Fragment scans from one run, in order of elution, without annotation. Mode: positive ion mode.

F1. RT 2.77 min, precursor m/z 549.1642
182.066 [9.7]
288.076 [9.7]
394.094 [11.6]
423.497 [9.7]
463.015 [9.6]
470.167 [11.4]
503.297 [15.5]
525.289 [10.8]
535.364 [12.2]
549.159 [100.0]

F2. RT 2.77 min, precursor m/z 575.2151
133.084 [86.6]
155.063 [51.6]
204.078 [52.2]
239.152 [61.1]
285.979 [51.6]
320.106 [51.6]
372.230 [51.6]
491.061 [58.0]
536.033 [58.0]
575.217 [100.0]

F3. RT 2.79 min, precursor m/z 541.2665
219.114 [0.9]
353.839 [0.8]
363.114 [0.8]
383.886 [0.8]
409.342 [0.7]
487.545 [1.0]
498.654 [0.9]
523.106 [0.8]
539.262 [1.9]
541.263 [100.0]

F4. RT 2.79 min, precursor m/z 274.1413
129.051 [22.3]
193.064 [41.0]
220.109 [28.9]
228.115 [27.9]
234.947 [24.0]
234.998 [25.5]
251.114 [64.7]
263.109 [25.8]
272.129 [50.5]
274.139 [100.0]

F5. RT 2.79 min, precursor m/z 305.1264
176.047 [53.7]
194.056 [51.4]
194.141 [74.3]
218.812 [43.4]
251.084 [100.0]
266.152 [46.8]
277.094 [83.4]
282.121 [68.0]
282.141 [48.6]
283.125 [89.1]

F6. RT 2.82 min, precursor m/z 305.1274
189.053 [16.4]
239.058 [13.5]
246.059 [13.0]
251.084 [36.0]
268.139 [12.7]
271.129 [21.1]
282.121 [100.0]
285.144 [12.9]
290.087 [17.0]
305.123 [26.7]

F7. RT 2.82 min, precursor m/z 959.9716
557.937 [8.2]
573.178 [10.6]
598.875 [11.7]
616.267 [10.5]
650.749 [16.7]
731.936 [8.3]
752.879 [10.3]
773.397 [8.6]
851.188 [10.6]
959.963 [100.0]

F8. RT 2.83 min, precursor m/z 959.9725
149.970 [14.8]
341.987 [18.5]
347.074 [16.1]
487.489 [12.2]
562.001 [16.7]
738.771 [14.1]
740.736 [12.4]
781.419 [23.9]
896.942 [14.3]
959.960 [100.0]

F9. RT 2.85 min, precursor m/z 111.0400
74.976 [67.3]
91.915 [42.2]
99.012 [71.4]
109.038 [100.0]

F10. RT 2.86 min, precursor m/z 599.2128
112.109 [6.3]
205.048 [25.6]
289.172 [10.5]
292.167 [5.9]
391.261 [5.7]
395.810 [6.4]
495.864 [5.3]
554.216 [6.0]
596.343 [5.1]
599.209 [100.0]

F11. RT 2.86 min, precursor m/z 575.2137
233.118 [2.5]
263.878 [2.9]
438.821 [3.1]
444.028 [2.8]
505.000 [3.2]
506.698 [4.3]
506.811 [2.5]
507.518 [3.4]
572.327 [10.9]
575.210 [100.0]

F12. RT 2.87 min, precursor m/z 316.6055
110.974 [34.9]
193.050 [32.3]
229.039 [33.9]
237.118 [42.7]
249.110 [100.0]
273.048 [33.5]
278.094 [41.7]
285.060 [35.2]
302.099 [53.4]
305.097 [78.5]

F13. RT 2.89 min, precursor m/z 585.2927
137.060 [2.7]
173.064 [2.2]
380.960 [2.1]
388.176 [2.6]
410.125 [2.4]
447.126 [2.4]
466.807 [2.4]
556.921 [2.2]
583.296 [10.4]
585.289 [100.0]

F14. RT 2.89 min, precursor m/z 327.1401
181.050 [15.6]
233.071 [33.5]
234.070 [9.5]
249.127 [8.4]
251.077 [19.2]
276.078 [9.3]
277.106 [9.5]
304.133 [100.0]
322.130 [11.7]
325.201 [13.0]

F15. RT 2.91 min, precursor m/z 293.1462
133.085 [7.1]
152.044 [8.3]
168.139 [7.2]
201.006 [8.4]
221.058 [8.7]
230.876 [8.5]
257.082 [14.8]
269.096 [8.4]
271.132 [23.1]
293.143 [100.0]

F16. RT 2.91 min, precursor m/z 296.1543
153.054 [15.0]
181.049 [17.3]
201.002 [18.8]
223.069 [22.4]
245.150 [11.1]
248.938 [12.1]
253.044 [20.6]
263.916 [21.6]
277.058 [15.2]
296.151 [100.0]

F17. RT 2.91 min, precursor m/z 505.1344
267.107 [9.6]
292.023 [10.7]
314.937 [8.5]
344.032 [8.6]
346.095 [8.7]
379.891 [8.5]
420.002 [12.1]
473.266 [8.4]
498.528 [14.1]
505.133 [100.0]

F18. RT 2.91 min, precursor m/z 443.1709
159.065 [5.0]
220.046 [4.9]
289.964 [4.6]
295.951 [4.9]
313.223 [4.2]
328.385 [5.3]
329.084 [5.1]
382.923 [5.2]
418.752 [4.8]
443.170 [100.0]

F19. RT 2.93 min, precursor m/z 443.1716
271.201 [93.6]
281.070 [70.0]
312.214 [85.5]
322.054 [87.3]
328.898 [91.8]
373.096 [67.3]
383.421 [100.0]
390.855 [84.6]
417.152 [68.2]
428.129 [70.9]

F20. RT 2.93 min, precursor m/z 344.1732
177.088 [52.0]
181.049 [51.2]
182.054 [98.0]
254.141 [100.0]
272.155 [44.5]
283.095 [49.2]
312.146 [44.1]
317.106 [45.7]
329.108 [47.2]
329.176 [40.6]

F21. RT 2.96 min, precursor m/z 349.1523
189.044 [12.8]
190.046 [7.4]
207.047 [13.4]
233.070 [32.0]
251.080 [23.5]
277.098 [30.5]
298.049 [10.8]
326.149 [100.0]
326.651 [18.6]
327.148 [16.0]

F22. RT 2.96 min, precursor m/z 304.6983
87.042 [10.9]
89.058 [40.1]
133.085 [100.0]
168.039 [10.1]
177.114 [27.9]
181.053 [11.2]
182.062 [10.1]
221.137 [10.8]
274.176 [10.1]
293.064 [13.0]

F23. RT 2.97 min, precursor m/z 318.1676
90.064 [92.3]
155.074 [65.3]
178.122 [75.0]
197.112 [73.6]
219.078 [66.6]
241.940 [94.4]
292.150 [70.1]
299.899 [100.0]
307.674 [74.3]
316.235 [76.4]

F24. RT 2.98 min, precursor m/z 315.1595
89.059 [7.7]
133.086 [12.0]
177.114 [10.9]
233.067 [12.5]
249.119 [8.4]
262.122 [11.6]
290.090 [5.2]
293.139 [10.7]
293.164 [6.0]
315.158 [100.0]

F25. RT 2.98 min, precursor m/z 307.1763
89.049 [45.3]
131.066 [62.5]
133.100 [43.8]
158.998 [46.9]
178.969 [44.8]
199.166 [45.8]
233.058 [45.8]
261.073 [44.8]
276.953 [57.8]
305.155 [100.0]

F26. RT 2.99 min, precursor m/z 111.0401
87.006 [55.2]
88.023 [69.7]
97.032 [100.0]
100.030 [60.6]

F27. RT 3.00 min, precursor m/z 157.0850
95.083 [4.6]
116.002 [7.1]
128.976 [7.1]
157.083 [100.0]

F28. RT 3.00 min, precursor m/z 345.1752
132.062 [30.2]
137.059 [100.0]
164.077 [29.7]
249.914 [26.6]
293.936 [28.9]
305.063 [25.2]
308.897 [33.9]
327.243 [31.6]
336.884 [26.3]
343.173 [28.9]

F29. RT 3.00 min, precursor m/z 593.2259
133.082 [18.4]
234.086 [38.2]
235.095 [42.8]
236.092 [23.0]
409.771 [20.3]
432.171 [18.4]
436.476 [23.4]
516.295 [24.6]
591.312 [24.6]
593.219 [100.0]

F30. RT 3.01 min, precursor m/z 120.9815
84.960 [100.0]
91.050 [8.5]
102.971 [15.9]
120.978 [64.4]

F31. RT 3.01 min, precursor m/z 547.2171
163.028 [82.2]
221.090 [65.1]
318.091 [69.8]
320.963 [64.3]
338.108 [76.0]
358.111 [94.6]
454.226 [69.0]
483.343 [100.0]
507.794 [79.0]
544.892 [79.8]

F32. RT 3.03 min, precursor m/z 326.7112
89.059 [100.0]
133.085 [84.5]
134.087 [16.5]
177.112 [71.3]
188.102 [24.9]
221.140 [36.7]
240.087 [30.5]
283.171 [15.7]
297.114 [15.8]
303.073 [16.3]

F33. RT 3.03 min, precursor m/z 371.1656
207.055 [14.4]
233.070 [31.0]
251.080 [17.5]
277.095 [30.1]
337.170 [26.3]
337.673 [11.6]
348.161 [100.0]
348.669 [29.1]
349.165 [23.9]
369.305 [14.6]

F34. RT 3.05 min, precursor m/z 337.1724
133.084 [31.9]
177.005 [8.2]
177.109 [14.5]
181.050 [17.2]
283.178 [11.0]
317.229 [9.5]
327.081 [9.2]
327.870 [7.7]
329.185 [9.0]
337.169 [100.0]

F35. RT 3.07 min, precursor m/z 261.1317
174.003 [7.3]
183.037 [10.3]
207.048 [5.6]
209.095 [10.1]
227.035 [6.2]
243.201 [8.0]
261.130 [100.0]

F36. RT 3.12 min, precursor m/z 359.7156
163.060 [56.1]
167.089 [51.2]
177.114 [70.3]
181.052 [52.7]
189.047 [51.7]
207.053 [53.7]
245.080 [54.2]
314.203 [76.1]
330.901 [100.0]
351.199 [50.8]

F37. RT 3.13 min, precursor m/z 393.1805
168.122 [61.8]
237.030 [64.5]
251.076 [78.3]
297.099 [70.4]
333.124 [55.9]
358.856 [59.9]
359.688 [77.7]
360.185 [60.5]
372.907 [91.5]
391.199 [100.0]

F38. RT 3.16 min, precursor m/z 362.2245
89.060 [78.0]
102.068 [6.4]
133.086 [100.0]
155.100 [8.5]
175.097 [5.1]
177.112 [43.3]
195.126 [6.8]
199.127 [13.8]
221.138 [12.6]
222.142 [6.1]

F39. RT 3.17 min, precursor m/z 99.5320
80.993 [100.0]

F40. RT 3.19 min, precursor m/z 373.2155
133.086 [50.6]
197.084 [49.4]
221.150 [100.0]
260.063 [47.7]
296.361 [54.1]
299.091 [57.1]
302.879 [50.6]
322.141 [54.1]
331.216 [57.1]
373.218 [59.4]

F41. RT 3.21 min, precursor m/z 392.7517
89.060 [76.1]
133.087 [100.0]
177.113 [54.8]
188.103 [14.4]
199.125 [10.2]
221.138 [24.9]
283.175 [10.8]
327.202 [9.9]
384.237 [15.6]
384.741 [11.4]

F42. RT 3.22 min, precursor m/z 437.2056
207.056 [17.6]
233.069 [23.4]
251.083 [18.3]
277.099 [16.3]
370.677 [11.8]
403.209 [28.8]
403.711 [14.2]
414.200 [100.0]
414.702 [52.8]
415.206 [15.7]

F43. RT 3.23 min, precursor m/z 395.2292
89.059 [96.8]
90.065 [18.5]
133.088 [100.0]
175.095 [22.0]
177.114 [66.1]
188.106 [31.9]
221.137 [39.3]
283.177 [38.4]
351.202 [15.2]
393.207 [24.5]

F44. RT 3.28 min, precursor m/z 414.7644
89.060 [47.6]
133.086 [100.0]
166.093 [7.4]
177.113 [43.2]
221.138 [18.9]
232.134 [9.8]
239.147 [8.6]
243.153 [6.0]
283.175 [13.1]
406.239 [6.4]

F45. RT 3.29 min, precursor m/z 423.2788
89.059 [27.3]
102.069 [24.4]
133.085 [100.0]
144.082 [22.6]
177.115 [35.0]
210.115 [21.9]
254.141 [23.2]
368.843 [22.4]
375.230 [28.5]
417.240 [54.5]

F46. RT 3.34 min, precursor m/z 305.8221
215.946 [46.0]
218.155 [54.4]
232.000 [41.1]
233.128 [100.0]
240.178 [97.9]
251.149 [38.6]
268.097 [44.4]
277.174 [58.1]
284.169 [38.2]
295.997 [62.7]

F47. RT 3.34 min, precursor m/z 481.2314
207.116 [19.8]
233.133 [30.4]
251.144 [23.5]
277.170 [14.5]
447.360 [24.0]
447.856 [25.5]
448.366 [16.5]
458.351 [100.0]
458.854 [31.2]
459.350 [18.8]

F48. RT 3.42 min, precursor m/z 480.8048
89.060 [63.8]
117.092 [10.3]
133.086 [100.0]
166.090 [13.7]
177.112 [71.0]
188.103 [10.4]
221.137 [19.9]
232.127 [10.3]
283.177 [12.0]
327.203 [9.9]

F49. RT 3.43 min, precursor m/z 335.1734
133.087 [25.7]
166.093 [5.6]
177.115 [15.5]
233.066 [6.1]
240.112 [7.7]
277.105 [10.8]
283.172 [5.9]
321.115 [6.0]
333.064 [100.0]
335.173 [43.7]

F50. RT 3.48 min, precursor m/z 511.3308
89.059 [33.2]
117.091 [24.3]
133.086 [100.0]
177.110 [39.4]
189.046 [29.5]
221.147 [24.6]
327.198 [23.3]
505.292 [53.6]
505.788 [37.5]
507.494 [86.8]

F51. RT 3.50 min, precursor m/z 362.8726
89.060 [100.0]
133.086 [83.7]
177.115 [40.5]
196.084 [35.8]
205.106 [40.6]
207.055 [42.3]
262.127 [27.0]
277.095 [70.0]
284.138 [24.3]
321.124 [23.4]

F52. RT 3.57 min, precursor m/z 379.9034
89.061 [62.0]
102.070 [12.3]
133.086 [100.0]
155.096 [6.0]
177.111 [26.6]
195.117 [6.3]
219.113 [6.4]
221.140 [12.6]
283.172 [15.0]
327.205 [10.2]

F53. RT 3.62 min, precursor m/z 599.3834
89.060 [28.6]
133.086 [100.0]
177.112 [56.4]
283.180 [19.2]
590.882 [17.5]
591.371 [22.6]
591.872 [33.5]
593.347 [54.0]
593.845 [26.3]
599.376 [40.8]

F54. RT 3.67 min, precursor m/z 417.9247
89.060 [57.5]
102.068 [8.0]
117.092 [9.7]
124.082 [6.6]
133.087 [100.0]
177.112 [50.9]
221.138 [7.7]
239.154 [9.0]
283.177 [16.7]
327.197 [9.8]

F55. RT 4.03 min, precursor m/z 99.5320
79.018 [38.6]
87.004 [22.6]
88.023 [100.0]

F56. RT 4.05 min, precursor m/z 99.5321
79.019 [100.0]
88.026 [60.4]
91.028 [46.4]
97.028 [53.1]

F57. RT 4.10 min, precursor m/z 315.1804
99.081 [7.5]
149.062 [12.7]
174.881 [10.9]
221.104 [6.8]
223.079 [6.4]
249.076 [5.7]
297.077 [5.9]
300.305 [5.9]
308.911 [9.5]
315.178 [100.0]

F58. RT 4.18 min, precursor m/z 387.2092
269.108 [30.0]
283.888 [26.0]
294.194 [23.2]
316.861 [29.1]
336.024 [33.3]
352.873 [27.9]
368.896 [24.1]
370.193 [24.8]
370.883 [37.6]
387.206 [100.0]

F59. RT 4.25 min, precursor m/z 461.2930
89.060 [58.8]
103.075 [81.3]
117.093 [92.9]
133.088 [100.0]
139.055 [32.8]
147.102 [92.6]
177.114 [64.7]
191.129 [34.9]
202.117 [32.2]
448.204 [38.5]

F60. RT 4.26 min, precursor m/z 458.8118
103.075 [93.8]
117.091 [59.0]
133.084 [66.1]
151.084 [68.4]
177.108 [64.5]
373.850 [47.1]
423.462 [52.9]
448.188 [100.0]
448.681 [47.8]
449.694 [45.5]

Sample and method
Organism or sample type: Homo sapiens
Acquired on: maXis
Material: facial skin swab
Extract: ethanol-water 1:1
Method: C18 reverse phase, ESI positive, maXis
Clinical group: healthy
Project: Shiseido skin samples
Repository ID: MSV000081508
